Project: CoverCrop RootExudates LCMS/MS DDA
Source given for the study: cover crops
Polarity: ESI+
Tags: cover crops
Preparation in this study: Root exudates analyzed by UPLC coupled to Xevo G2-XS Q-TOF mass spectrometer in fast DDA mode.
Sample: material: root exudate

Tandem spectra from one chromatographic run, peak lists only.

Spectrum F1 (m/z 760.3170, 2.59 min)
<pre>
(214.1522, 93),
(221.0846, 64),
(233.1623, 64),
(283.0598, 69),
(399.0746, 64),
(416.1462, 64),
(473.0854, 66),
(478.2374, 61),
(610.2837, 106),
(709.3154, 66),
(742.3030, 493),
(742.3316, 316),
(743.3314, 533),
(760.3263, 1000)
</pre>

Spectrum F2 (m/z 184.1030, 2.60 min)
<pre>
(70.0680, 107),
(79.0558, 134),
(80.0598, 85),
(84.0413, 113),
(84.9605, 1000),
(95.0461, 82),
(98.0655, 79),
(98.9559, 119),
(101.9529, 146),
(110.0957, 94),
(124.8966, 210),
(124.9043, 128),
(126.1336, 98),
(129.0704, 85)
</pre>

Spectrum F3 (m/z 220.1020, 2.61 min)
<pre>
(65.0374, 39),
(92.0485, 41),
(93.0570, 50),
(138.0330, 69),
(138.0543, 1000),
(138.0627, 622),
(138.9715, 42),
(139.0560, 72),
(139.0643, 47),
(139.0781, 52),
(159.1108, 44),
(162.0179, 56),
(174.0705, 78),
(209.1408, 120)
</pre>

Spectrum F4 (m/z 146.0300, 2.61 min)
<pre>
(64.9292, 173),
(65.0424, 333),
(77.0402, 430),
(78.0412, 220),
(81.0768, 226),
(91.0555, 429),
(101.0409, 228),
(103.0505, 274),
(103.0573, 195),
(117.0613, 619),
(118.0431, 244),
(118.0633, 744),
(128.0525, 1000),
(129.0551, 250)
</pre>

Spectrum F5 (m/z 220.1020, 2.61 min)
<pre>
(94.0683, 54),
(105.0178, 48),
(115.0575, 58),
(120.0477, 333),
(120.9508, 48),
(124.0487, 69),
(128.0576, 73),
(138.0537, 1000),
(138.0610, 566),
(146.9991, 65),
(147.0485, 56),
(162.1231, 48),
(174.1324, 107),
(218.0976, 89)
</pre>

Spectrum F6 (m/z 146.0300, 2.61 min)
<pre>
(62.9847, 232),
(77.0393, 774),
(77.0446, 296),
(91.0534, 1000),
(92.0634, 239),
(94.0666, 169),
(101.0350, 296),
(104.0483, 619),
(117.0529, 275),
(117.0586, 329),
(118.0667, 729),
(120.0432, 263),
(120.0479, 176),
(128.0571, 190)
</pre>

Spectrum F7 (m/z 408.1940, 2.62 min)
<pre>
(112.1115, 83),
(165.0538, 71),
(201.0356, 76),
(228.1632, 1000),
(244.1534, 154),
(263.1463, 74),
(293.2054, 103),
(338.1478, 71),
(350.2094, 118),
(366.2232, 110),
(390.2095, 425),
(390.2209, 386),
(390.2392, 103),
(391.2135, 208)
</pre>

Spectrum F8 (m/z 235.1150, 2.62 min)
<pre>
(80.0076, 69),
(91.0558, 179),
(108.0873, 95),
(119.0459, 116),
(119.0523, 166),
(124.0938, 104),
(132.0509, 263),
(147.0444, 1000),
(148.0454, 106),
(152.0608, 80),
(153.0305, 122),
(177.0490, 84),
(192.0804, 124),
(220.1032, 66)
</pre>

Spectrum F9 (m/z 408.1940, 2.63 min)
<pre>
(109.0316, 82),
(160.0756, 118),
(169.1435, 154),
(210.1504, 115),
(213.1264, 93),
(228.1623, 1000),
(229.1664, 207),
(229.1769, 100),
(244.1497, 85),
(248.1680, 107),
(292.1631, 110),
(300.8181, 143),
(390.2100, 967),
(391.2142, 91)
</pre>

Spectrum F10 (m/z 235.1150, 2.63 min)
<pre>
(80.0095, 89),
(91.0559, 131),
(104.9635, 98),
(105.0287, 89),
(106.0748, 98),
(108.0427, 80),
(119.0472, 171),
(121.0444, 80),
(123.0666, 83),
(136.0405, 140),
(147.0446, 1000),
(147.0507, 411),
(148.9971, 77),
(166.9548, 157)
</pre>

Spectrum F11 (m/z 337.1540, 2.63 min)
<pre>
(112.0895, 72),
(149.0695, 72),
(173.0198, 64),
(174.0297, 76),
(182.0908, 61),
(193.0437, 160),
(226.9929, 57),
(249.8775, 61),
(265.1046, 72),
(280.1623, 1000),
(281.1618, 74),
(292.1685, 760),
(293.1659, 276),
(307.9528, 69)
</pre>

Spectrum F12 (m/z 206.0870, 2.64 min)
<pre>
(80.0469, 54),
(81.0060, 102),
(91.0515, 102),
(96.0457, 176),
(96.0558, 305),
(101.0074, 104),
(110.0609, 65),
(114.9468, 84),
(124.0394, 1000),
(147.1158, 59),
(160.1068, 56),
(161.1117, 126),
(166.0756, 68),
(189.1163, 108)
</pre>

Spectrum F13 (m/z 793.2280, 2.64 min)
<pre>
(255.1324, 38),
(396.0606, 56),
(424.0349, 40),
(449.0634, 83),
(483.1549, 64),
(585.0424, 56),
(592.4645, 56),
(646.9283, 40),
(653.0494, 38),
(656.8141, 40),
(715.1944, 66),
(742.0135, 38),
(747.9606, 42),
(793.2304, 1000)
</pre>

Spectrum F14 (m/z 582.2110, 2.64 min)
<pre>
(73.0224, 99),
(141.0180, 81),
(157.0494, 148),
(214.1369, 128),
(214.1454, 133),
(215.1549, 78),
(232.1587, 86),
(280.0558, 78),
(388.1923, 94),
(388.2032, 112),
(540.1599, 86),
(564.2287, 1000),
(564.2592, 115),
(569.2095, 99)
</pre>

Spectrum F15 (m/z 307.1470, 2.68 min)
<pre>
(110.9828, 27),
(114.0988, 32),
(117.0390, 27),
(145.0293, 242),
(147.0464, 29),
(147.0572, 37),
(174.0538, 120),
(175.0595, 34),
(177.0543, 1000),
(178.0579, 85),
(179.0656, 31),
(208.0184, 25),
(248.1675, 46),
(261.0129, 22)
</pre>

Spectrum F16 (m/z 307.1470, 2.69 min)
<pre>
(114.0975, 35),
(114.1037, 30),
(117.0324, 50),
(145.0287, 291),
(145.0389, 162),
(171.0624, 30),
(173.1028, 27),
(174.0559, 134),
(177.0543, 1000),
(178.0602, 107),
(207.8845, 46),
(248.1323, 36),
(249.1434, 39),
(290.1499, 48)
</pre>

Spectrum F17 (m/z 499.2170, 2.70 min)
<pre>
(114.0997, 42),
(207.0593, 85),
(207.0701, 246),
(208.0693, 66),
(295.1723, 54),
(312.1503, 31),
(337.1873, 1000),
(337.2041, 164),
(338.1873, 148),
(338.2018, 63),
(341.1968, 35),
(365.1277, 45),
(433.1414, 72),
(463.7161, 71)
</pre>

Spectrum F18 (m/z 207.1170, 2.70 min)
<pre>
(70.0673, 66),
(84.9599, 1000),
(91.0507, 58),
(91.0574, 135),
(108.0467, 96),
(120.9576, 92),
(125.0463, 65),
(138.9644, 67),
(141.1422, 43),
(146.0556, 46),
(148.9476, 116),
(162.1326, 38),
(166.1220, 38),
(192.0915, 54)
</pre>

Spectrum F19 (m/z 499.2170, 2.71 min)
<pre>
(114.1024, 60),
(114.1088, 42),
(207.0632, 237),
(320.1549, 38),
(320.1658, 27),
(321.1617, 32),
(337.1872, 1000),
(338.1869, 70),
(338.2077, 40),
(362.1809, 25),
(429.4851, 35)
</pre>

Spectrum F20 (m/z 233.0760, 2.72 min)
<pre>
(80.9970, 88),
(85.0496, 200),
(99.0062, 892),
(127.0710, 1000),
(127.0830, 165),
(151.0412, 72),
(152.0628, 121),
(152.0722, 450),
(152.0854, 195),
(153.0488, 83),
(157.0521, 125),
(164.9946, 80),
(189.1516, 88),
(215.0404, 173)
</pre>

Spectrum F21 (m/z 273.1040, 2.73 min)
<pre>
(110.0671, 24),
(110.0747, 39),
(119.0512, 277),
(126.0894, 52),
(127.0986, 358),
(147.0450, 1000),
(148.0460, 43),
(213.1026, 445),
(214.0969, 23),
(214.1096, 48),
(255.1227, 53),
(255.1374, 31)
</pre>

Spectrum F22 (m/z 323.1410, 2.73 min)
<pre>
(112.0834, 70),
(112.0886, 68),
(117.0375, 238),
(145.0154, 117),
(145.0259, 843),
(147.1245, 88),
(177.0553, 1000),
(178.0657, 76),
(189.0438, 268),
(189.0554, 102),
(204.0042, 68),
(217.0861, 134),
(233.0688, 267),
(277.0961, 94)
</pre>

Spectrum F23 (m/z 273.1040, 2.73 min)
<pre>
(91.0530, 34),
(110.0708, 70),
(119.0499, 218),
(120.0527, 22),
(126.0970, 30),
(127.0982, 257),
(147.0439, 1000),
(148.0455, 44),
(195.0896, 24),
(213.1026, 409),
(214.1071, 36),
(255.1263, 122)
</pre>

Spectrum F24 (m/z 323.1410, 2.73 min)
<pre>
(70.0695, 114),
(125.0007, 93),
(145.0123, 287),
(145.0222, 1000),
(177.0548, 778),
(178.0554, 116),
(189.0405, 243),
(189.0485, 97),
(191.0737, 116),
(210.1590, 125),
(233.0681, 505),
(246.1281, 135),
(277.0898, 208),
(290.1536, 151)
</pre>

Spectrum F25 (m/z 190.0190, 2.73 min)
<pre>
(66.9402, 88),
(89.0429, 114),
(91.0495, 91),
(107.9109, 86),
(109.0791, 93),
(116.0460, 224),
(116.0540, 357),
(130.0417, 70),
(130.9979, 91),
(144.0465, 1000),
(144.0590, 507),
(145.0424, 68),
(145.0502, 101),
(172.1014, 73)
</pre>

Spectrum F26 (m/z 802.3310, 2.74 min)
<pre>
(130.0601, 160),
(214.1430, 160),
(215.0733, 185),
(232.1490, 327),
(398.0672, 222),
(480.0036, 160),
(532.5897, 475),
(617.5486, 154),
(636.0722, 235),
(655.7468, 296),
(761.0782, 204),
(784.3314, 1000),
(785.3255, 679),
(793.2908, 197)
</pre>

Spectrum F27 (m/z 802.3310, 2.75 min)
<pre>
(209.1414, 59),
(232.1500, 87),
(232.1612, 55),
(265.0930, 46),
(355.1399, 53),
(489.7291, 52),
(503.0974, 50),
(601.5394, 44),
(606.0923, 50),
(653.3007, 95),
(728.1602, 53),
(784.3220, 408),
(785.3320, 186),
(802.3308, 1000)
</pre>

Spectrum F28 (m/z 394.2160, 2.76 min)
<pre>
(114.1075, 167),
(115.0884, 118),
(118.0836, 258),
(118.0899, 256),
(119.0430, 77),
(147.0428, 254),
(183.0334, 60),
(201.0203, 71),
(229.0414, 69),
(250.1101, 60),
(260.1426, 226),
(277.1653, 1000),
(277.1773, 661),
(278.1686, 246)
</pre>

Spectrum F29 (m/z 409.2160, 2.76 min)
<pre>
(156.0589, 328),
(157.1424, 471),
(238.1306, 460),
(245.0495, 336),
(259.1503, 260),
(286.1772, 597),
(292.2329, 269),
(325.1878, 286),
(350.2027, 1000),
(366.1720, 773),
(391.2387, 488),
(392.0906, 353),
(393.1824, 227),
(409.2140, 673)
</pre>

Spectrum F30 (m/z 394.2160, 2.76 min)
<pre>
(114.1060, 148),
(115.1067, 44),
(118.0832, 69),
(118.0957, 54),
(147.0453, 197),
(147.0552, 48),
(184.0683, 35),
(217.1373, 70),
(260.1359, 195),
(261.1486, 128),
(277.1671, 1000),
(278.1729, 110),
(288.9456, 47),
(334.9969, 41)
</pre>
